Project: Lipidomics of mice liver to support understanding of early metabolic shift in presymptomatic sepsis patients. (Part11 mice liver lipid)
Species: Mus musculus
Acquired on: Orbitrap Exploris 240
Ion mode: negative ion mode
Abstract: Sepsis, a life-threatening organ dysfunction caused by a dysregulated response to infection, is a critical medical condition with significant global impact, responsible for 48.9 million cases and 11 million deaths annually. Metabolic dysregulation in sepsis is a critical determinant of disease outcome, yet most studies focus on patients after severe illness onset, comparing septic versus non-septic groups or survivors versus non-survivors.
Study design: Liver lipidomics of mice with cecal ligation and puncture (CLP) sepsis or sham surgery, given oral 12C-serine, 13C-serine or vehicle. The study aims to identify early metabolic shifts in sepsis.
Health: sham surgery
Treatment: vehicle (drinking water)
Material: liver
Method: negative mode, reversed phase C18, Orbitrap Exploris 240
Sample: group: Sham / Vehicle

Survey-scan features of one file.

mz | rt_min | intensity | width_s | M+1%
202.079 | 2.00 | 2.4e6 | 4 | 10
313.078 | 2.00 | 1.8e6 | 3 | 23
680.057 | 2.00 | 1.1e6 | 5 | 68
1141.239 | 2.00 | 9.1e5 | 3 | 106
663.994 | 2.00 | 8.8e5 | 5 | 35
203.087 | 2.00 | 5.6e5 | 4 | -
695.110 | 2.00 | 5.1e5 | 3 | 60
1162.164 | 2.00 | 5.0e5 | 3 | 79
1124.188 | 2.00 | 5.0e5 | 3 | 110
480.309 | 2.01 | 9.0e6 | 4 | 27
223.028 | 2.01 | 2.3e6 | 4 | -
701.086 | 2.01 | 1.1e6 | 4 | 54
571.111 | 2.01 | 1.0e6 | 4 | 50
581.140 | 2.01 | 7.7e5 | 3 | 57
548.297 | 2.01 | 7.1e5 | 4 | 26
610.267 | 2.01 | 6.3e5 | 4 | 31
240.059 | 2.01 | 5.8e5 | 3 | -
327.233 | 2.02 | 1.2e6 | 4 | 29
495.221 | 2.15 | 6.1e5 | 5 | 27
445.239 | 2.16 | 5.2e6 | 4 | 23
667.533 | 2.16 | 5.0e6 | 3 | 41
304.914 | 2.16 | 1.6e6 | 159 | -
666.536 | 2.16 | 1.2e6 | 3 | -
417.244 | 2.16 | 1.0e6 | 4 | 23
325.184 | 2.16 | 4.8e5 | 5 | 21
311.169 | 2.16 | 4.7e5 | 5 | 22
464.163 | 2.17 | 4.7e5 | 6 | 25
454.134 | 2.20 | 2.0e6 | 7 | 22
490.111 | 2.20 | 7.5e5 | 5 | 20
303.233 | 2.21 | 9.9e5 | 3 | 19
567.088 | 2.21 | 9.3e5 | 3 | 46
577.085 | 2.34 | 1.5e7 | 4 | 42
585.981 | 2.34 | 2.4e6 | 3 | 41
549.090 | 2.34 | 7.3e5 | 4 | 46
589.976 | 2.34 | 7.0e5 | 3 | 35
203.087 | 2.34 | 5.3e5 | 4 | -
497.093 | 2.35 | 4.0e6 | 4 | 39
596.009 | 2.35 | 2.7e6 | 3 | 39
202.079 | 2.35 | 2.1e6 | 4 | 11
606.038 | 2.35 | 6.0e5 | 4 | 56
501.087 | 2.35 | 5.8e5 | 3 | 23
461.116 | 2.36 | 2.2e7 | 4 | 41
507.121 | 2.36 | 1.1e7 | 4 | 44
575.109 | 2.36 | 1.6e6 | 4 | 51
811.320 | 2.36 | 8.1e5 | 3 | 67
923.238 | 2.36 | 5.2e5 | 3 | 81
465.110 | 2.36 | 4.9e5 | 4 | 27
408.160 | 2.38 | 5.5e5 | 3 | 34
379.158 | 2.38 | 4.8e5 | 3 | 34
440.074 | 2.38 | 4.8e5 | 4 | 22
623.090 | 2.42 | 7.2e5 | 3 | 42
465.304 | 2.68 | 5.8e5 | 5 | 28
725.122 | 2.91 | 2.3e7 | 5 | 61
313.078 | 2.91 | 5.8e6 | 4 | 20
736.016 | 2.91 | 3.0e6 | 5 | 45
655.159 | 2.91 | 2.9e6 | 3 | 54
734.018 | 2.91 | 2.5e6 | 7 | 61
744.047 | 2.91 | 2.0e6 | 5 | 65
202.079 | 2.91 | 1.7e6 | 5 | 13
1290.278 | 2.91 | 1.2e6 | 4 | 90
239.060 | 2.91 | 1.0e6 | 5 | -
775.105 | 2.91 | 7.8e5 | 5 | 56
754.076 | 2.91 | 7.2e5 | 5 | 62
297.047 | 2.91 | 5.4e5 | 5 | 17
645.130 | 2.92 | 1.5e6 | 5 | 67
1289.278 | 2.92 | 8.1e5 | 5 | -
223.028 | 2.92 | 4.9e5 | 5 | -
482.166 | 3.00 | 6.1e5 | 4 | 26
473.270 | 3.00 | 5.0e5 | 4 | 30
355.158 | 3.02 | 5.1e5 | 3 | -
723.595 | 3.14 | 5.6e6 | 3 | 45
473.270 | 3.14 | 3.7e6 | 5 | 25
722.598 | 3.14 | 1.3e6 | 3 | -
421.226 | 3.14 | 8.3e5 | 4 | 20
393.277 | 3.14 | 7.6e5 | 3 | 23
325.184 | 3.14 | 7.3e5 | 4 | 23
311.169 | 3.14 | 7.2e5 | 4 | 22
242.943 | 3.14 | 6.2e5 | 217 | 5
457.226 | 3.14 | 5.8e5 | 4 | 34
541.257 | 3.14 | 5.1e5 | 5 | 22
445.275 | 3.16 | 6.2e5 | 5 | 23
482.166 | 3.18 | 2.2e6 | 3 | 25
518.142 | 3.18 | 1.0e6 | 3 | 25
492.195 | 3.18 | 5.9e5 | 5 | 27
725.123 | 3.24 | 5.0e5 | 7 | 57
651.103 | 3.25 | 8.3e6 | 3 | 51
445.084 | 3.25 | 5.7e6 | 3 | 36
571.111 | 3.25 | 1.1e6 | 3 | 44
535.134 | 3.25 | 5.5e5 | 3 | 45
670.028 | 3.26 | 1.8e6 | 3 | 54
659.999 | 3.26 | 8.6e5 | 3 | 47
680.057 | 3.26 | 5.2e5 | 3 | 55
736.519 | 3.28 | 5.8e5 | 4 | 50
725.124 | 3.44 | 7.9e5 | 4 | 67
727.099 | 3.45 | 1.1e6 | 4 | 61
521.083 | 3.45 | 7.5e5 | 4 | 44
799.141 | 3.73 | 2.0e7 | 5 | 69
865.502 | 3.73 | 3.3e6 | 4 | 56
202.079 | 3.73 | 2.4e6 | 5 | 10
1437.316 | 3.73 | 8.7e5 | 4 | 124
850.123 | 3.73 | 7.3e5 | 4 | 60
849.123 | 3.73 | 6.6e5 | 5 | -
203.087 | 3.73 | 6.6e5 | 5 | -
746.167 | 3.73 | 4.9e5 | 4 | -
831.043 | 3.73 | 4.6e5 | 6 | 51
729.177 | 3.74 | 1.1e7 | 4 | 68
313.078 | 3.74 | 6.2e6 | 3 | 19
239.060 | 3.74 | 4.2e6 | 3 | -
719.149 | 3.74 | 3.9e6 | 4 | 64
387.097 | 3.74 | 3.0e6 | 3 | 33
808.037 | 3.74 | 2.4e6 | 6 | 65
818.066 | 3.74 | 2.1e6 | 5 | 64
223.028 | 3.74 | 1.9e6 | 3 | -
812.033 | 3.74 | 1.2e6 | 6 | 52
828.096 | 3.74 | 8.6e5 | 4 | 50
1422.264 | 3.74 | 7.9e5 | 3 | 46
755.175 | 3.74 | 5.9e5 | 4 | 64
297.047 | 3.74 | 5.8e5 | 4 | -
240.058 | 3.74 | 5.4e5 | 3 | -
1457.240 | 3.74 | 5.1e5 | 3 | 119
519.103 | 3.75 | 1.0e6 | 4 | 39
725.122 | 3.77 | 1.1e6 | 5 | 55
595.101 | 4.02 | 9.5e5 | 3 | 53
249.978 | 4.03 | 4.6e5 | 3 | -
817.502 | 4.05 | 1.6e6 | 5 | 52
799.141 | 4.11 | 6.9e5 | 5 | 67
739.156 | 4.14 | 7.2e5 | 5 | 59
743.139 | 4.39 | 1.1e6 | 7 | 74
755.096 | 4.43 | 2.7e6 | 5 | 63
727.102 | 4.43 | 6.2e5 | 5 | 62
763.992 | 4.44 | 7.9e5 | 5 | 58
564.344 | 4.50 | 5.6e5 | 5 | 38
202.079 | 4.74 | 2.7e6 | 5 | 12
821.187 | 4.74 | 6.8e5 | 4 | 60
203.087 | 4.74 | 6.5e5 | 5 | -
873.159 | 4.75 | 1.6e7 | 6 | 74
803.196 | 4.75 | 1.2e7 | 5 | 76
239.060 | 4.75 | 9.0e6 | 5 | -
223.028 | 4.75 | 3.7e6 | 5 | -
793.168 | 4.75 | 3.3e6 | 4 | 72
313.078 | 4.75 | 1.8e6 | 5 | 20
240.058 | 4.75 | 1.2e6 | 5 | 12
387.097 | 4.75 | 1.1e6 | 4 | 35
241.056 | 4.75 | 8.8e5 | 4 | -
820.186 | 4.75 | 7.9e5 | 4 | -
923.142 | 4.75 | 5.5e5 | 6 | 92
224.027 | 4.75 | 5.2e5 | 4 | -
884.053 | 4.77 | 3.3e6 | 6 | 59
882.055 | 4.77 | 2.8e6 | 6 | 70
892.084 | 4.77 | 1.9e6 | 6 | 78
902.115 | 4.77 | 7.3e5 | 6 | -
903.116 | 4.77 | 6.9e5 | 5 | 64
920.029 | 4.77 | 6.1e5 | 6 | 58
905.062 | 4.77 | 6.1e5 | 6 | 67
819.518 | 4.85 | 8.0e5 | 5 | 55
789.144 | 4.91 | 1.6e6 | 5 | 68
671.099 | 4.91 | 1.1e6 | 5 | 56
743.139 | 4.91 | 1.1e6 | 5 | 64
905.113 | 4.91 | 9.5e5 | 5 | 75
695.130 | 5.14 | 1.8e6 | 5 | 59
769.502 | 5.18 | 6.1e5 | 6 | 48
249.978 | 5.21 | 4.7e5 | 3 | -
824.544 | 5.25 | 1.3e6 | 7 | 46
859.104 | 5.28 | 2.3e6 | 5 | 83
779.115 | 5.28 | 1.5e6 | 5 | 71
743.139 | 5.29 | 6.7e6 | 5 | 67
857.131 | 5.29 | 1.6e6 | 6 | 72
806.134 | 5.29 | 1.4e6 | 5 | 62
202.079 | 5.29 | 9.0e5 | 7 | 10
878.032 | 5.30 | 8.2e5 | 5 | 78
870.001 | 5.30 | 5.4e5 | 5 | 54
806.497 | 5.33 | 1.4e6 | 6 | 45
771.518 | 5.33 | 5.5e5 | 5 | 45
848.544 | 5.35 | 1.1e6 | 11 | 48
898.560 | 5.35 | 6.9e5 | 6 | 58
813.174 | 5.41 | 1.1e6 | 5 | 60
925.505 | 5.51 | 5.6e5 | 5 | 49
857.518 | 5.52 | 5.3e6 | 5 | 49
743.139 | 5.53 | 1.2e6 | 5 | -
744.139 | 5.53 | 9.7e5 | 5 | 66
859.105 | 5.54 | 9.6e5 | 7 | 81
219.845 | 5.65 | 4.8e5 | 76 | -
874.560 | 5.66 | 6.5e6 | 6 | 55
942.547 | 5.66 | 7.2e5 | 6 | 57
893.155 | 5.67 | 5.4e5 | 5 | 85
883.533 | 5.69 | 4.0e6 | 6 | 52
782.497 | 5.69 | 1.0e6 | 6 | 56
833.518 | 5.70 | 1.2e6 | 6 | 54
760.492 | 5.70 | 1.1e6 | 7 | 45
824.544 | 5.71 | 1.1e6 | 7 | 46
774.529 | 5.75 | 5.2e5 | 7 | 48
848.544 | 5.78 | 7.5e5 | 7 | 53
893.155 | 5.81 | 4.7e5 | 7 | 88
859.534 | 5.88 | 1.1e6 | 7 | 53
859.104 | 5.96 | 1.4e6 | 5 | 75
857.131 | 5.96 | 1.1e6 | 7 | 77
743.139 | 5.96 | 1.1e6 | 7 | 73
779.115 | 5.96 | 5.7e5 | 7 | 80
789.144 | 5.97 | 1.1e6 | 7 | 72
206.973 | 6.03 | 5.0e6 | 11 | 5
493.242 | 6.03 | 1.1e6 | 8 | 31
210.950 | 6.04 | 1.7e6 | 15 | -
256.955 | 6.04 | 1.6e6 | 14 | -
221.025 | 6.04 | 8.9e5 | 10 | 8
299.002 | 6.04 | 7.3e5 | 11 | -
786.507 | 6.06 | 3.4e6 | 7 | 50
850.560 | 6.07 | 9.7e6 | 7 | 53
797.165 | 6.07 | 1.3e6 | 5 | 66
980.518 | 6.07 | 5.6e5 | 8 | 62
729.178 | 6.08 | 7.9e6 | 5 | 62
824.544 | 6.08 | 2.5e6 | 7 | 53
521.083 | 6.08 | 1.0e6 | 5 | 43
918.547 | 6.08 | 1.0e6 | 7 | 56
611.133 | 6.08 | 7.3e5 | 5 | -
845.146 | 6.08 | 6.7e5 | 5 | 72
612.133 | 6.08 | 4.9e5 | 5 | 62
800.544 | 6.09 | 3.1e6 | 14 | 52
966.103 | 6.11 | 2.1e6 | 8 | 78
202.079 | 6.11 | 1.9e6 | 8 | 13
976.133 | 6.11 | 1.1e6 | 8 | 71
970.100 | 6.11 | 1.0e6 | 8 | 57
736.492 | 6.12 | 1.0e6 | 7 | 37
947.178 | 6.13 | 1.5e7 | 8 | 82
997.160 | 6.13 | 6.9e5 | 7 | 76
921.181 | 6.13 | 4.8e5 | 7 | 60
203.087 | 6.13 | 4.8e5 | 9 | -
877.215 | 6.14 | 1.2e7 | 7 | 83
239.060 | 6.14 | 7.0e6 | 7 | -
223.028 | 6.14 | 3.4e6 | 5 | -
313.078 | 6.14 | 3.2e6 | 7 | 22
867.186 | 6.14 | 2.8e6 | 7 | 76
894.205 | 6.14 | 9.7e5 | 7 | 73
240.058 | 6.14 | 8.6e5 | 7 | 10
241.056 | 6.14 | 7.4e5 | 5 | -
945.203 | 6.14 | 5.9e5 | 7 | 76
859.534 | 6.15 | 7.0e5 | 5 | 38
903.211 | 6.15 | 4.8e5 | 7 | 84
958.072 | 6.16 | 2.3e6 | 8 | 68
956.074 | 6.16 | 1.8e6 | 8 | 80
969.101 | 6.16 | 1.2e6 | 8 | -
745.502 | 6.16 | 8.7e5 | 7 | 44
760.492 | 6.19 | 9.8e5 | 7 | 45
810.035 | 6.26 | 4.8e5 | 6 | 57
799.142 | 6.28 | 2.6e6 | 7 | 72
202.079 | 6.28 | 1.5e6 | 6 | 11
797.165 | 6.30 | 4.9e6 | 7 | 66
719.149 | 6.30 | 3.4e6 | 7 | 72
683.172 | 6.30 | 3.3e6 | 6 | 60
746.168 | 6.30 | 1.5e6 | 6 | 61
818.066 | 6.30 | 1.1e6 | 5 | 70
521.082 | 6.30 | 6.8e5 | 6 | 45
729.177 | 6.31 | 1.7e7 | 6 | 70
593.122 | 6.31 | 7.2e6 | 6 | 59
894.547 | 6.31 | 1.8e6 | 7 | 52
828.095 | 6.31 | 7.6e5 | 4 | 64
962.534 | 6.31 | 5.5e5 | 8 | 55
826.560 | 6.32 | 1.7e7 | 7 | 49
956.517 | 6.32 | 1.0e6 | 7 | 56
871.534 | 6.32 | 8.2e5 | 6 | 48
817.157 | 6.32 | 5.3e5 | 6 | -
816.531 | 6.33 | 6.7e5 | 7 | 42
1024.505 | 6.33 | 5.9e5 | 8 | 64
818.158 | 6.33 | 5.3e5 | 5 | 69
299.002 | 6.35 | 7.4e5 | 16 | 9
341.049 | 6.36 | 5.5e5 | 21 | 15
762.507 | 6.50 | 2.8e6 | 7 | 47
736.492 | 6.50 | 1.0e6 | 7 | 51
799.139 | 6.53 | 1.3e7 | 6 | 72
818.066 | 6.53 | 4.0e6 | 6 | 65
798.166 | 6.53 | 2.7e6 | 7 | -
810.034 | 6.53 | 1.5e6 | 5 | 50
808.037 | 6.53 | 1.3e6 | 5 | 74
755.174 | 6.53 | 1.1e6 | 6 | 74
773.068 | 6.53 | 8.0e5 | 6 | 63
203.087 | 6.53 | 5.8e5 | 5 | -
719.149 | 6.54 | 5.1e6 | 6 | 70
746.168 | 6.54 | 3.0e6 | 6 | 60
828.094 | 6.54 | 2.5e6 | 6 | 63
202.079 | 6.54 | 2.1e6 | 7 | 10
771.146 | 6.54 | 4.8e5 | 6 | -
800.544 | 6.55 | 2.4e6 | 7 | 44
740.546 | 6.55 | 8.5e5 | 6 | 39
729.177 | 6.55 | 7.8e5 | 7 | 62
593.122 | 6.56 | 5.1e7 | 6 | 57
683.172 | 6.56 | 8.3e6 | 6 | 62
797.165 | 6.56 | 4.3e6 | 7 | -
639.127 | 6.56 | 2.9e6 | 6 | 61
550.183 | 6.60 | 8.5e5 | 7 | 29
249.978 | 6.60 | 5.3e5 | 3 | -
569.195 | 6.60 | 5.2e5 | 7 | 32
556.218 | 6.61 | 1.0e6 | 7 | 37
546.189 | 6.62 | 2.7e6 | 7 | 32
591.329 | 6.62 | 1.7e6 | 7 | 36
547.322 | 6.62 | 1.6e6 | 7 | 29
221.025 | 6.69 | 1.6e6 | 31 | 7
206.973 | 6.70 | 9.1e6 | 30 | 4
747.565 | 6.72 | 2.3e6 | 7 | 47
202.079 | 6.75 | 1.5e6 | 10 | -
817.158 | 6.75 | 5.9e5 | 5 | -
818.158 | 6.75 | 5.5e5 | 6 | 69
918.547 | 6.77 | 4.4e6 | 12 | -
909.552 | 6.77 | 6.7e5 | 7 | 46
850.560 | 6.78 | 8.8e7 | 8 | 53
934.521 | 6.78 | 5.0e5 | 11 | 72
980.517 | 6.79 | 2.4e6 | 12 | 55
738.507 | 6.79 | 2.3e6 | 8 | 50
902.522 | 6.79 | 7.6e5 | 12 | 47
919.550 | 6.80 | 2.4e6 | 12 | 33
840.531 | 6.81 | 1.4e6 | 12 | 48
1048.505 | 6.82 | 8.3e5 | 14 | 58
908.519 | 6.83 | 4.9e5 | 13 | -
893.155 | 6.84 | 9.5e5 | 10 | 81
986.534 | 6.84 | 7.7e5 | 14 | 57
346.018 | 6.86 | 5.6e5 | 26 | -
299.002 | 6.91 | 8.1e5 | 24 | -
782.637 | 6.95 | 5.8e5 | 8 | 47
1074.521 | 6.98 | 4.6e5 | 10 | 60
876.575 | 6.99 | 1.5e7 | 9 | 54
210.950 | 6.99 | 2.0e6 | 23 | -
256.955 | 6.99 | 1.8e6 | 23 | -
944.563 | 6.99 | 1.5e6 | 9 | 54
493.242 | 6.99 | 1.3e6 | 27 | -
1006.533 | 6.99 | 8.3e5 | 9 | 57
834.528 | 7.01 | 4.8e6 | 8 | 53
887.193 | 7.15 | 1.3e6 | 6 | 69
304.914 | 7.15 | 7.7e5 | 20 | -
776.544 | 7.17 | 1.2e6 | 8 | 45
1021.523 | 7.18 | 5.8e5 | 4 | 53
1083.494 | 7.19 | 5.0e5 | 5 | 68
953.536 | 7.20 | 2.0e6 | 6 | 56
1015.507 | 7.20 | 1.1e6 | 6 | 62
885.549 | 7.24 | 6.1e7 | 8 | 53
826.560 | 7.28 | 5.8e7 | 10 | 50
202.079 | 7.28 | 2.2e6 | 10 | 12
203.087 | 7.28 | 6.0e5 | 8 | -
762.507 | 7.29 | 6.3e7 | 9 | 47
816.530 | 7.31 | 7.2e5 | 14 | -
894.547 | 7.34 | 2.2e6 | 14 | 54
830.494 | 7.34 | 2.1e6 | 12 | 50
956.517 | 7.34 | 1.3e6 | 14 | 52
892.465 | 7.34 | 1.2e6 | 12 | 52
898.482 | 7.37 | 4.9e5 | 7 | 49
960.453 | 7.37 | 4.7e5 | 8 | 46
1024.504 | 7.37 | 4.7e5 | 8 | 55
249.978 | 7.39 | 5.1e5 | 3 | -
210.950 | 7.42 | 1.6e6 | 8 | -
256.955 | 7.43 | 1.5e6 | 8 | -
299.002 | 7.43 | 6.2e5 | 8 | 9
346.018 | 7.43 | 4.9e5 | 8 | 12
920.563 | 7.47 | 1.0e6 | 8 | 52
947.182 | 7.47 | 4.7e5 | 7 | 72
869.165 | 7.48 | 6.7e5 | 6 | -
871.164 | 7.48 | 6.3e5 | 6 | 64
982.533 | 7.48 | 6.3e5 | 7 | 54
870.166 | 7.48 | 6.0e5 | 5 | -
852.575 | 7.49 | 1.3e7 | 10 | 52
856.510 | 7.49 | 1.4e6 | 7 | 49
747.518 | 7.49 | 1.4e6 | 9 | 45
918.481 | 7.49 | 7.1e5 | 6 | 56
810.528 | 7.51 | 4.0e6 | 8 | 53
861.550 | 7.51 | 1.7e6 | 7 | 50
580.494 | 7.51 | 5.5e5 | 8 | 49
788.523 | 7.52 | 2.1e7 | 8 | 49
743.139 | 7.52 | 1.8e7 | 7 | 70
202.079 | 7.52 | 1.6e6 | 12 | -
833.189 | 7.52 | 1.4e6 | 7 | 78
818.157 | 7.52 | 9.9e5 | 7 | 81
789.144 | 7.52 | 8.9e5 | 8 | 77
727.108 | 7.52 | 6.3e5 | 7 | -
728.108 | 7.52 | 5.0e5 | 7 | -
817.156 | 7.53 | 1.2e6 | 7 | -
249.978 | 7.54 | 4.9e5 | 4 | -
802.658 | 7.56 | 6.8e5 | 10 | 52
803.196 | 7.57 | 1.1e6 | 7 | 66
802.560 | 7.60 | 1.1e8 | 10 | 48
806.571 | 7.61 | 4.8e5 | 9 | 21
595.101 | 7.62 | 3.0e6 | 7 | 54
713.146 | 7.62 | 9.4e5 | 7 | 64
667.141 | 7.63 | 7.1e6 | 7 | 66
870.547 | 7.64 | 4.4e6 | 13 | 48
932.517 | 7.64 | 2.2e6 | 14 | 58
792.531 | 7.64 | 1.3e6 | 14 | 59
938.534 | 7.64 | 8.7e5 | 14 | -
493.242 | 7.65 | 1.2e6 | 26 | -
1000.505 | 7.65 | 8.7e5 | 15 | -
854.522 | 7.65 | 8.3e5 | 13 | 44
1001.507 | 7.68 | 5.5e5 | 10 | -
860.519 | 7.68 | 4.9e5 | 10 | 39
206.973 | 7.69 | 7.6e6 | 26 | 5
249.978 | 7.69 | 1.7e6 | 3 | 8
221.025 | 7.69 | 1.3e6 | 23 | 8
235.926 | 7.69 | 1.1e6 | 3 | -
239.949 | 7.69 | 9.5e5 | 3 | -
902.112 | 7.69 | 9.5e5 | 3 | 76
225.897 | 7.69 | 7.3e5 | 3 | -
215.869 | 7.69 | 6.2e5 | 3 | -
346.018 | 7.73 | 5.9e5 | 24 | 16
865.579 | 7.78 | 5.2e5 | 9 | 27
864.575 | 7.81 | 9.7e5 | 9 | -
896.563 | 7.82 | 1.6e6 | 12 | 50
